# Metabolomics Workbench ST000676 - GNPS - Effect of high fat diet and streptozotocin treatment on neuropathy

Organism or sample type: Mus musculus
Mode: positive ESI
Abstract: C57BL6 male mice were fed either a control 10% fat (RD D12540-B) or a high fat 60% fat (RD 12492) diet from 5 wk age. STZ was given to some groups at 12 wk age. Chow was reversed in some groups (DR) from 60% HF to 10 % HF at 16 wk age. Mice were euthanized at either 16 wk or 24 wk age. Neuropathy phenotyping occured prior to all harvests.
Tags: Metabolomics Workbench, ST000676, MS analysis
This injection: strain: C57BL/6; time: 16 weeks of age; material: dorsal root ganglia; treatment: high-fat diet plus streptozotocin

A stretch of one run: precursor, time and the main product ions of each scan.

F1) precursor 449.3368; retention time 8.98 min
449.337 100
59.064 79

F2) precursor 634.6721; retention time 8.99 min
616.638 100
368.389 30
284.296 11
266.285 68

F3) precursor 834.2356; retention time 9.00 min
834.240 100
503.109 2
357.068 7
356.071 6
355.070 10
283.048 2
282.052 2
281.051 4
221.085 3
184.073 2

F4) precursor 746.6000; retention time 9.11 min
746.601 100
729.656 2
631.569 2
605.543 10
551.505 13
473.338 24
468.513 3
339.292 2
310.308 3
184.073 9

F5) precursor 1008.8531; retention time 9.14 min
991.839 4
990.824 100
950.761 24
866.706 5
850.718 9
850.687 4
564.538 21
546.525 10
427.305 11
264.268 4

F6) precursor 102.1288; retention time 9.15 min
102.129 100
84.083 2
74.099 4
60.084 29
60.048 53
58.070 4

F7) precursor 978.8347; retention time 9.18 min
978.824 100
961.836 4
943.796 20
896.677 7
773.709 14
773.681 5
717.691 4
705.588 4
705.549 8
483.370 9

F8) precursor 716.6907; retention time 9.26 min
716.687 100
699.647 1
699.592 4
698.700 2
601.515 4
386.350 1
368.338 2
339.302 1
153.134 1
59.064 15

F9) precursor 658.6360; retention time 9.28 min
640.629 100
360.350 14

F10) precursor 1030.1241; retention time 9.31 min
1030.127 25
1012.893 4
900.731 6
466.534 100

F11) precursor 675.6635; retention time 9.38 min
675.663 14
640.628 100
360.352 14

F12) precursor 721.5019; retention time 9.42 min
721.504 100
663.681 2
663.629 3
634.686 5
620.669 5
606.557 10
606.514 3
397.272 2
184.076 2
59.063 3

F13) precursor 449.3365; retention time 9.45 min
449.334 100
88.113 2
59.064 42

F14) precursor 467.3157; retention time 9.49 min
467.317 100
449.297 5
435.311 6
285.329 3
284.326 3
263.124 3
245.126 3
237.111 6
217.193 3
197.082 30

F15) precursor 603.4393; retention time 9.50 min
603.442 100
601.641 2
585.439 2
480.550 57
353.316 2
265.251 8
235.097 3
231.094 3
205.190 2
197.080 16

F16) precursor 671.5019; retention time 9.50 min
671.505 100
669.505 2
669.381 2
480.551 5
480.538 2
421.379 2
393.290 2
281.152 2
197.081 17
169.091 2

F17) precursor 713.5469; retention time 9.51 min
713.550 100
580.539 5
552.509 14
551.524 5
496.455 6
495.435 4
440.382 22
439.381 19
412.345 5
197.082 14

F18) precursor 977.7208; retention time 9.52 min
977.724 100
773.585 4
677.455 11
661.464 5
649.464 4
631.450 14
603.453 4
547.361 3
461.357 5
377.266 4

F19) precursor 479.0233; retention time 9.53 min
419.203 4
89.116 18
88.114 100

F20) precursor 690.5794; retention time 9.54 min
690.572 100
673.673 31
673.547 57
655.645 14
575.528 14
575.497 74
481.554 18
480.550 20
453.345 12
413.330 15

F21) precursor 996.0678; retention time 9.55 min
996.059 33
977.851 100
937.832 4
577.572 6
480.547 46
265.272 4
264.268 6

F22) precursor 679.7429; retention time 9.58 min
679.743 20
592.638 100
88.114 11

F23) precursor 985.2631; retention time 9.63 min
985.267 100
594.654 6
594.626 4
593.674 2
593.645 12
592.653 2
592.628 4
505.098 2
432.093 3
431.073 2

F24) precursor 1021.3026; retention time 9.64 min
1021.306 100
1003.875 27
1002.868 34
934.843 3
602.604 3
594.656 3
576.569 9
558.558 3
264.270 8
59.065 3

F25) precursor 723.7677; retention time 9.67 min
723.761 100
689.628 10
688.615 10
663.450 76
636.684 33
607.378 20
495.250 11
425.403 10
339.286 10
132.138 48

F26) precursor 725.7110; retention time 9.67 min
708.663 6
690.647 100
689.638 3
426.403 28
425.399 18
340.293 16
339.289 21

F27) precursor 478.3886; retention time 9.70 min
478.389 85
88.114 100

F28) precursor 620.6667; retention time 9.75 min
620.665 100
602.588 11
590.609 2
590.586 5
574.616 2
354.368 1
284.300 1
282.279 1
264.267 14
252.267 3

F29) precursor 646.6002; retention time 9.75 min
629.618 28
628.688 14
628.604 100
628.577 13
616.637 14
616.596 12
368.428 33
282.274 6
264.265 28
262.251 15

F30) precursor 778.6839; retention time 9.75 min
778.674 100
761.637 6
743.622 48
691.674 10
577.513 5
521.461 5
507.444 8
505.423 5
473.328 13
221.048 8

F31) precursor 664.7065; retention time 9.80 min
664.706 100
647.669 5
646.603 5
608.394 22
606.650 67
552.333 17
551.326 4
496.272 14
495.267 7
284.297 8

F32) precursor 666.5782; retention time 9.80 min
649.661 39
649.567 15
648.655 18
648.622 100
630.599 11
608.673 49
607.652 26
593.636 15
579.614 11
551.514 19

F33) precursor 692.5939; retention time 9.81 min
692.595 45
675.562 8
675.488 9
634.691 31
605.645 12
577.521 69
414.269 100
413.263 73
302.145 24
301.142 32

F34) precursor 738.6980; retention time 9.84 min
738.700 90
721.688 8
721.636 7
721.472 10
720.628 10
703.651 100
623.488 10
521.480 7
439.415 31
339.287 31

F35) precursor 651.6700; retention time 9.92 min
651.673 100
634.640 4
634.612 7
633.632 16
620.663 8
604.658 6
604.633 14
564.615 3
354.371 9
298.307 8

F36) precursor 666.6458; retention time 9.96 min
666.645 41
648.625 100
630.613 29
618.616 9
508.578 12
282.281 4
264.269 19
252.271 3

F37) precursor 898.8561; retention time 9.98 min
881.745 6
601.508 8
600.504 8
551.503 18
508.580 100
495.402 5
467.372 7

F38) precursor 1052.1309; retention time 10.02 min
1052.127 100
1033.913 72
633.636 8
632.631 6
625.629 8
624.630 5
607.623 4
508.579 96
264.268 6
184.072 4

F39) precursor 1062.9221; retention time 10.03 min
1062.914 100
1044.913 71
1004.920 4
636.630 3
618.615 12
600.606 3
427.301 3
264.271 5

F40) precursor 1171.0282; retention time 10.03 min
1171.017 68
508.579 100

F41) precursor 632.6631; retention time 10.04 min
632.661 100
630.615 1
614.649 2
509.580 17
508.585 1
354.408 16
265.267 2
264.266 9
256.259 1
252.269 1

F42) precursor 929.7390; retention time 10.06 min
929.742 100
883.732 10
787.604 9
771.610 18
743.614 5
742.605 12
741.595 4
727.581 4
658.513 8
599.499 2

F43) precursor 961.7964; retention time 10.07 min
961.795 100
926.826 1
926.782 1
903.752 2
903.726 4
901.713 14
876.706 5
874.706 1
59.064 2

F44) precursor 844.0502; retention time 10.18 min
826.844 19
825.891 37
659.592 17
599.509 24
573.494 54
565.599 100
534.601 75
522.607 30
338.122 24
184.074 74

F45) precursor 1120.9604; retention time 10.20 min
1120.963 100
1102.950 33
1098.974 2
1098.906 2
1019.933 2
962.839 4
962.804 2
933.830 1
694.664 11
676.654 8

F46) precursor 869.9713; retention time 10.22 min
792.713 50
782.557 100
599.530 33
599.493 22
591.653 43
575.520 27
571.484 16
522.580 10
184.081 27
184.070 48

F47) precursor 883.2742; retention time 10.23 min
883.280 100
864.764 22
616.534 16
611.886 11
603.531 13
602.521 17
600.508 43
599.487 16
579.815 17
578.812 17

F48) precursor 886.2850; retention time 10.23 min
886.294 100
614.891 4
613.885 26
600.510 3
599.514 3
589.526 4
589.505 5
587.499 4
581.835 57
580.851 3

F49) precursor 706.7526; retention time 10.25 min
706.754 100
689.711 3
689.685 2
648.701 40
591.549 1
184.073 2
59.064 4

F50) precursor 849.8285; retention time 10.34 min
604.536 29
603.533 12
578.518 63
577.515 41
576.503 100
575.500 72
552.503 55
551.500 38
550.488 66
549.485 49

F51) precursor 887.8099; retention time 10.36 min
870.752 37
602.521 58
601.513 28
600.503 40
599.503 16
590.522 100
589.519 37
588.502 64
587.507 32
536.609 16

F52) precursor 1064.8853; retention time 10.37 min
929.763 24
906.754 36
773.699 19
745.645 16
717.631 100
649.495 19
633.506 18
536.621 20
483.368 20
467.366 20

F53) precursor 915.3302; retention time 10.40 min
915.327 100
614.891 3
613.888 21
612.882 50
611.876 69
610.869 67
609.863 9

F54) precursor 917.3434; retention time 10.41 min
917.340 96
914.408 3
614.892 16
613.888 79
612.882 100
611.876 25

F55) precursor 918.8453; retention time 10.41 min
918.834 3
615.894 3
614.893 42
613.888 100
612.883 10

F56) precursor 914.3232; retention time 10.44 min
914.325 100
613.890 8
612.885 21
611.879 34
610.873 44
609.866 39
608.858 5

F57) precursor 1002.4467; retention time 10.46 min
1002.445 100
985.827 3
920.264 2
705.584 2
703.575 2
656.583 2
653.543 5
300.325 4
119.028 2
102.129 15

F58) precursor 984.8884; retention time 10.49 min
967.821 8
701.541 13
603.527 14
601.513 18
589.522 13
184.075 50
102.129 100
88.114 25

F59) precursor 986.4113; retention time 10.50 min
986.408 100
984.858 1
843.678 1
575.524 1
328.361 1
184.070 2
103.138 1
103.088 1
102.129 2
88.114 12

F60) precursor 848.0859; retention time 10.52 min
760.833 25
602.526 8
577.518 17
576.505 18
575.502 100
574.501 8
551.502 41
550.496 16
549.489 33
548.473 10

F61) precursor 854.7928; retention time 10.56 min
854.794 100
581.531 18
580.524 29
579.520 22
578.520 9
555.510 8
554.510 10
553.511 10
552.504 5
551.503 2

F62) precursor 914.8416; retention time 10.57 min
897.789 37
896.872 9
629.548 6
627.530 8
617.547 95
615.531 100
603.531 22
601.515 89
599.500 16
591.533 6

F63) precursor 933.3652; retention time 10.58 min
933.368 100
649.534 8
632.539 8
629.913 30
628.911 41
628.863 8
613.893 17
612.872 31
611.915 8
74.097 11

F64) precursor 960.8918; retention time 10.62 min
960.885 100
943.793 4
934.798 1
925.795 2
873.711 1
619.389 2
603.520 1
102.129 18
88.114 1
74.098 1

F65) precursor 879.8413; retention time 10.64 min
606.542 68
605.540 76
604.535 36
582.541 13
581.540 17
580.527 86
579.524 100
578.518 74
577.511 35
576.506 13

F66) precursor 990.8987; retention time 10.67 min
990.895 100
973.873 40
908.771 35
905.752 2
745.663 19
717.632 65
689.608 6
551.498 14
523.470 8
433.407 2

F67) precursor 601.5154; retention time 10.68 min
601.513 100
599.591 1
564.642 12
337.270 1
265.241 1
133.104 1

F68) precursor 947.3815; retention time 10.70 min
947.380 100
881.733 7
644.938 15
643.934 42
642.929 22
631.577 13
611.881 20
610.876 13
610.854 11
88.113 9

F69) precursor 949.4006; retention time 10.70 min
949.399 100
891.774 4
646.959 4
645.954 14
645.925 4
644.937 36
643.957 4
613.910 3
613.888 6
612.882 14

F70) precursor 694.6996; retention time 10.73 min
694.705 100
676.689 45
579.532 16
379.391 13
370.356 5
338.380 4
337.346 8
323.330 8
319.337 4
281.280 4

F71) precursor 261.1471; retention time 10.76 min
201.062 100
162.101 10
160.013 30
142.035 9
140.000 9
99.980 8
98.976 91

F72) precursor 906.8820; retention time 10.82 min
889.811 8
633.570 9
632.568 6
609.570 8
608.568 8
607.555 100
606.552 93
605.542 94
604.537 70
603.534 23

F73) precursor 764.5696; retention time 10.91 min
764.567 100
747.752 5
706.531 2
663.448 2
623.543 5
623.504 17
607.388 1
579.520 1
184.073 2
102.129 8

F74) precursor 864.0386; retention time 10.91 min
846.797 26
604.539 5
592.570 4
590.558 100
589.553 44
578.521 19
577.524 9
566.565 3
564.542 92
563.538 48

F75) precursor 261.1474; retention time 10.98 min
242.979 18
201.076 32
160.007 43
159.035 65
142.034 27
141.007 61
102.130 17
99.981 28
98.979 100
54.989 25

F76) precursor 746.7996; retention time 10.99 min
746.805 100
744.454 1
700.760 3
631.559 1
605.550 17
397.382 2
340.355 5
284.293 4
282.313 1
184.073 6

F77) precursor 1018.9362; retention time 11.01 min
1018.934 100
1001.954 2
1001.904 13
1000.971 2
773.696 14
745.669 40
717.636 13
579.536 6
551.495 11
523.471 7

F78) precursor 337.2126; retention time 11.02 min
337.210 58
88.119 3
59.064 100

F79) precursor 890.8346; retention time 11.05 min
890.822 100
873.895 10
705.679 10
607.549 5
605.555 5
603.520 9
593.669 11
592.670 11
591.523 28
589.532 7

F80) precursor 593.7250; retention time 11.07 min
591.786 100
341.397 18
340.393 13
285.334 13
284.331 14

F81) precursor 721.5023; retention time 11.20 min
721.502 100
704.717 1
623.505 1
606.552 12
580.553 1
451.213 1
424.421 1
397.270 1
367.379 1
59.063 3

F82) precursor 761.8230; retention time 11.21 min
761.826 100
759.153 3
341.359 2
340.355 4
185.078 10
184.073 69
124.999 2

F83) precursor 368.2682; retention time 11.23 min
368.265 63
351.244 4
323.310 13
302.141 3
90.121 7
89.116 44
88.113 100

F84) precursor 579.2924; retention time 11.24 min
579.293 20
301.141 100

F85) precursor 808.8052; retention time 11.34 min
790.644 14
757.585 6
749.516 11
628.610 7
628.582 8
563.571 12
537.475 6
535.543 100
264.266 9
184.074 52

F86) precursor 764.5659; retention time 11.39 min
764.574 100
747.778 1
706.542 2
704.782 1
623.551 1
623.507 14
623.489 6
623.459 2
579.514 1
102.129 9

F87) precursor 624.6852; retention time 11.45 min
339.380 3
302.332 47
301.329 100
300.327 64

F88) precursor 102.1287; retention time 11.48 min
102.129 100
74.098 6
60.084 31
60.048 69
58.069 10
57.074 2

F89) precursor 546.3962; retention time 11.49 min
546.396 100
529.365 17
529.342 7
486.219 3
403.243 6
403.216 5
291.225 8
209.119 5
165.088 3
135.084 4

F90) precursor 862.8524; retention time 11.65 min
862.853 100
605.617 2
591.604 67
589.592 12
563.572 9
561.559 4
547.545 2
533.526 18
519.514 3

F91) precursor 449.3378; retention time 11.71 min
449.339 100
387.095 2
59.064 51

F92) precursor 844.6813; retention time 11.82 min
844.676 100
826.876 2
798.876 32
659.596 15
648.736 3
184.073 8

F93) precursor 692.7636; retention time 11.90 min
692.761 100
604.676 2
577.516 19
414.269 25
413.265 15
302.144 5
301.141 7
286.313 2
282.315 6
244.263 2

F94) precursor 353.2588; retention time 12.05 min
336.330 4
301.142 5
292.862 4
270.108 6
252.135 5
248.979 26
232.922 5
127.087 4
75.101 27
74.099 100

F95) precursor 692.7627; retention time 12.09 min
692.761 100
577.517 23
454.497 5
414.270 35
413.265 22
370.403 6
328.356 49
302.143 7
301.141 11
300.325 5

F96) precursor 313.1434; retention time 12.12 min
313.144 51
281.251 5
269.032 11
239.068 6
227.994 4
226.989 4
205.085 32
149.023 100
105.030 6
91.055 76

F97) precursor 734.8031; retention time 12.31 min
734.809 100
646.714 1
328.357 2
312.362 1
310.344 1
286.309 1
282.315 4
272.297 1
244.263 2
184.073 11
